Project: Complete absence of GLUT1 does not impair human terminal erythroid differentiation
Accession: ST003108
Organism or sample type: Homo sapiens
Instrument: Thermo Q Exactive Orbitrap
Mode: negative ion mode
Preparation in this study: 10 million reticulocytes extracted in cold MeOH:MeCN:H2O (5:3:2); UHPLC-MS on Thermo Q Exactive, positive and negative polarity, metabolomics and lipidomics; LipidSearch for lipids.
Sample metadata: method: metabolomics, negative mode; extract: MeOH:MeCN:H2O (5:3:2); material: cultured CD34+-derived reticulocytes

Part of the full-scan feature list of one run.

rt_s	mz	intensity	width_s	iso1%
219	720.150	2.2e4	4	-
219	721.147	2.2e4	5	-
219	609.392	1.8e4	1	-
219	451.291	1.5e4	9	-
219	731.436	1.3e4	3	-
219	243.160	9.8e3	10	-
220	125.899	3.2e4	2	-
220	580.359	3.4e4	8	-
220	269.248	3.0e4	9	-
220	213.149	2.3e4	12	-
220	719.149	2.1e4	6	-
220	173.063	2.1e4	10	-
220	161.099	1.9e4	10	-
220	367.215	1.8e4	7	-
220	190.014	1.6e4	2	-
220	822.578	1.5e4	7	-
220	715.511	1.1e4	6	-
220	285.083	4.5e4	10	-
220	171.047	3.7e4	13	-
220	108.900	3.0e4	10	-
220	513.357	2.5e4	18	-
220	343.267	1.7e4	7	-
220	191.074	1.6e4	3	-
220	116.971	1.5e4	9	-
220	183.102	1.5e4	3	-
220	140.034	1.4e4	2	-
220	150.001	1.4e4	4	-
220	275.168	1.3e4	12	-
220	535.351	1.2e4	8	-
220	257.239	1.1e4	3	-
221	467.286	6.7e4	8	35
221	299.099	3.1e4	7	-
221	421.148	2.5e4	8	-
221	156.990	2.2e4	5	-
221	213.185	2.2e4	15	-
221	408.267	1.5e4	4	-
221	664.508	1.5e4	3	-
221	366.221	4.5e4	9	-
221	681.551	4.2e4	9	-
221	786.505	4.0e4	7	-
221	673.460	2.9e4	6	-
221	704.598	2.6e4	5	-
221	643.576	2.6e4	5	-
221	425.364	2.5e4	3	-
221	185.154	2.3e4	14	-
221	418.343	2.3e4	8	-
221	585.528	2.1e4	6	-
221	150.988	2.0e4	11	-
221	571.326	1.9e4	8	-
221	797.554	1.5e4	6	-
221	426.187	1.4e4	7	-
221	378.293	1.6e4	7	-
221	597.368	1.6e4	7	-
221	227.092	1.3e4	7	-
222	722.472	3.4e4	7	79
222	536.406	3.1e4	6	-
222	874.492	3.0e4	4	-
222	735.521	2.2e4	8	-
222	702.540	1.8e4	6	-
222	164.034	1.6e4	4	-
222	347.094	1.3e4	8	-
222	722.513	6.6e4	7	41
222	671.447	6.3e4	6	92
222	794.529	6.2e4	9	-
222	407.265	5.8e4	7	-
222	534.354	5.3e4	8	-
222	709.463	4.2e4	7	96
222	819.550	3.9e4	6	69
222	728.559	3.8e4	6	50
222	785.670	3.8e4	6	65
222	403.324	3.6e4	8	-
222	714.508	3.5e4	6	-
222	705.479	3.3e4	6	95
222	692.471	3.3e4	3	64
222	240.076	3.2e4	7	-
222	558.333	2.8e4	9	-
222	866.465	2.8e4	3	-
222	843.550	2.8e4	4	-
222	397.254	2.5e4	14	-
222	780.592	2.5e4	6	-
222	175.079	2.4e4	9	-
222	110.897	2.4e4	6	-
222	696.957	2.3e4	7	-
222	157.049	2.2e4	20	-
222	821.647	2.1e4	8	-
222	155.070	2.1e4	11	-
222	363.185	2.1e4	3	-
222	736.526	2.0e4	6	-
222	547.422	2.0e4	8	-
222	233.154	2.0e4	7	-
222	151.039	1.9e4	12	-
222	113.059	1.9e4	10	-
222	127.039	1.8e4	12	-
222	207.105	1.8e4	3	-
222	122.031	1.7e4	3	-
222	678.453	1.6e4	7	-
222	311.295	1.6e4	4	-
222	898.490	1.5e4	3	-
223	740.522	5.5e4	4	38
223	143.070	5.1e4	12	-
223	171.065	3.3e4	5	-
223	125.899	3.1e4	3	-
223	672.956	2.5e4	7	-
223	200.985	2.4e4	7	-
223	273.134	2.1e4	8	-
223	191.107	2.0e4	6	-
223	221.081	1.9e4	9	-
223	127.075	1.8e4	10	-
223	250.145	1.8e4	8	-
223	279.233	1.7e4	9	-
223	144.065	1.6e4	9	-
223	271.119	1.6e4	7	-
223	97.064	1.6e4	8	-
223	112.014	1.4e4	6	-
223	154.050	1.3e4	3	-
223	138.018	6.0e4	18	-
223	142.924	5.6e4	3	-
223	159.047	5.2e4	8	-
223	215.051	4.7e4	14	-
223	794.571	4.1e4	3	39
223	114.018	4.0e4	9	-
223	173.044	3.9e4	8	-
223	762.508	3.8e4	7	36
223	288.072	3.7e4	4	-
223	764.557	3.2e4	6	58
223	746.513	2.8e4	4	-
223	71.012	2.5e4	18	-
223	724.526	2.5e4	4	-
223	205.053	2.4e4	5	-
223	102.018	2.3e4	5	-
223	175.060	2.3e4	7	-
223	156.065	2.2e4	11	-
223	217.853	2.1e4	11	-
223	158.081	2.1e4	5	-
223	166.043	2.0e4	12	-
223	257.103	2.0e4	5	-
223	470.261	1.8e4	4	-
223	87.018	1.8e4	3	-
223	241.108	1.7e4	7	-
223	170.081	1.7e4	2	-
223	273.098	1.7e4	2	-
223	177.058	1.5e4	4	-
223	287.994	1.4e4	4	-
223	287.113	1.4e4	3	-
223	315.145	1.2e4	2	-
223	788.546	5.7e4	3	40
223	726.544	5.2e4	6	50
223	844.607	5.0e4	3	36
223	786.533	4.7e4	2	44
223	864.576	4.6e4	2	46
223	818.529	4.5e4	6	-
223	161.934	4.1e4	3	-
223	772.528	4.1e4	4	-
223	852.577	3.7e4	2	-
223	245.103	3.4e4	8	-
223	832.607	3.4e4	3	64
223	824.544	2.9e4	3	-
223	736.492	2.9e4	7	-
223	760.514	2.7e4	3	-
223	795.533	2.6e4	7	-
223	733.550	2.6e4	2	-
223	830.591	2.4e4	3	-
223	850.467	2.4e4	4	-
223	201.087	2.3e4	2	-
223	719.534	2.2e4	3	-
223	231.123	2.2e4	3	-
223	130.050	2.2e4	9	-
223	243.123	2.1e4	6	-
223	850.560	2.0e4	3	-
223	468.135	1.9e4	2	-
223	715.511	1.8e4	1	-
223	189.076	1.7e4	5	-
223	99.044	1.5e4	7	-
223	185.056	1.5e4	2	-
223	287.150	1.4e4	3	-
223	462.117	1.1e4	3	-
224	568.362	6.4e4	3	32
224	138.889	5.1e4	3	-
224	745.550	5.0e4	3	41
224	189.058	4.4e4	3	-
224	175.042	3.8e4	3	-
224	470.151	3.1e4	2	-
224	866.590	2.9e4	4	-
224	159.040	2.2e4	2	-
224	173.056	2.0e4	2	-
224	846.621	2.0e4	5	-
224	259.118	1.9e4	9	-
224	438.299	1.9e4	2	-
224	315.181	1.9e4	3	-
224	357.059	1.5e4	2	-
224	213.076	1.5e4	2	-
224	201.076	5.7e4	3	-
224	116.034	5.6e4	5	-
224	341.109	5.2e4	2	-
224	152.985	4.6e4	2	-
224	187.060	4.2e4	4	-
224	231.087	3.8e4	4	-
224	170.045	3.8e4	3	-
224	379.082	3.4e4	2	-
224	185.081	2.9e4	8	-
